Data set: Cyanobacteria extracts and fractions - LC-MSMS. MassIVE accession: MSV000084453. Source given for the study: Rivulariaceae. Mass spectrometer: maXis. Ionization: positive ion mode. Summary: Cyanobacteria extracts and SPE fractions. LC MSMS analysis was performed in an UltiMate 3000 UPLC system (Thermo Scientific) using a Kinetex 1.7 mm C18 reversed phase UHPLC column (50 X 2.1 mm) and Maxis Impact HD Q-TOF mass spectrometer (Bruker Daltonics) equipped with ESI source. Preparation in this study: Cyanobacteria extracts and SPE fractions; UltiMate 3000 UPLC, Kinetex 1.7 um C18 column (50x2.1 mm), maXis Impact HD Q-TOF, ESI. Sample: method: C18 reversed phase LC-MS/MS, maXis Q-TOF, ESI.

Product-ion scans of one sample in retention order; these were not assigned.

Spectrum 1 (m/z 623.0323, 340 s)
# strong (over 30%)
540.0037, 623.0319
# medium (10 to 30%)
393.9629, 415.9672, 455.9822, 475.9890, 477.9848, 558.0146
# weak (up to 10%)
289.9292, 291.9252, 331.9441, 333.9385, 351.9507, 352.9371, 353.9460, 413.9702, 457.9803, 541.0074

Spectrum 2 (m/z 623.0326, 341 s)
# strong (over 30%)
477.9857, 540.0034, 623.0317
# medium (10 to 30%)
393.9631, 413.9692, 415.9658, 455.9827, 475.9903, 541.0065, 558.0148
# weak (up to 10%)
289.9315, 331.9441, 333.9396, 351.9512, 353.9480, 457.9803

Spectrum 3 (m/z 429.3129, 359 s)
# strong (over 30%)
429.3129
# weak (up to 10%)
90.9436, 97.9643, 158.9428, 171.0829, 188.8999, 367.1684, 427.2036

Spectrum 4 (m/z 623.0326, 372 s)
# strong (over 30%)
477.9862, 540.0039, 558.0145, 623.0309
# medium (10 to 30%)
393.9627, 413.9698, 415.9662, 455.9807, 475.9898
# weak (up to 10%)
269.9220, 289.9303, 331.9450, 333.9388, 351.9501, 353.9493, 457.9798, 541.0065

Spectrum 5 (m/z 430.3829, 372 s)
# strong (over 30%)
311.2833
# medium (10 to 30%)
158.9426, 312.2872, 430.3819
# weak (up to 10%)
90.9470

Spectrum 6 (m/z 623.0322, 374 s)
# strong (over 30%)
540.0035, 623.0319
# medium (10 to 30%)
393.9640, 413.9717, 415.9664, 455.9814, 475.9906, 477.9850, 558.0147
# weak (up to 10%)
269.9240, 289.9309, 331.9441, 351.9514, 353.9468, 457.9770, 541.0073

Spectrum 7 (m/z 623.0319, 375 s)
# strong (over 30%)
477.9850, 540.0037, 623.0316
# medium (10 to 30%)
331.9431, 393.9634, 415.9655, 455.9821, 475.9897, 541.0078, 558.0155
# weak (up to 10%)
269.9238, 289.9317, 290.9155, 351.9511, 353.9452, 413.9700, 457.9781, 478.9794

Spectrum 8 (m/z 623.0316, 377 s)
# strong (over 30%)
477.9860, 540.0045, 623.0317
# medium (10 to 30%)
393.9632, 413.9706, 415.9668, 455.9835, 475.9892, 541.0078, 558.0150
# weak (up to 10%)
125.9662, 269.9233, 289.9312, 291.9253, 331.9444, 351.9510, 353.9464, 395.9591, 457.9784, 478.9774, 559.0159

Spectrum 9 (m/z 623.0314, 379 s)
# strong (over 30%)
477.9847, 540.0037, 623.0316
# medium (10 to 30%)
351.9508, 393.9634, 413.9703, 415.9658, 455.9825, 475.9898, 558.0141
# weak (up to 10%)
125.9653, 269.9222, 287.9342, 289.9314, 331.9437, 353.9460, 457.9793, 541.0075

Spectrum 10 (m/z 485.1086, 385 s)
# strong (over 30%)
485.1084

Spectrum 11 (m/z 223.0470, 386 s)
# strong (over 30%)
190.9814, 207.0135, 208.9942
# medium (10 to 30%)
192.9789, 208.0168, 214.9689

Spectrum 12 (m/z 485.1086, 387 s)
# strong (over 30%)
485.1075
# weak (up to 10%)
242.9390
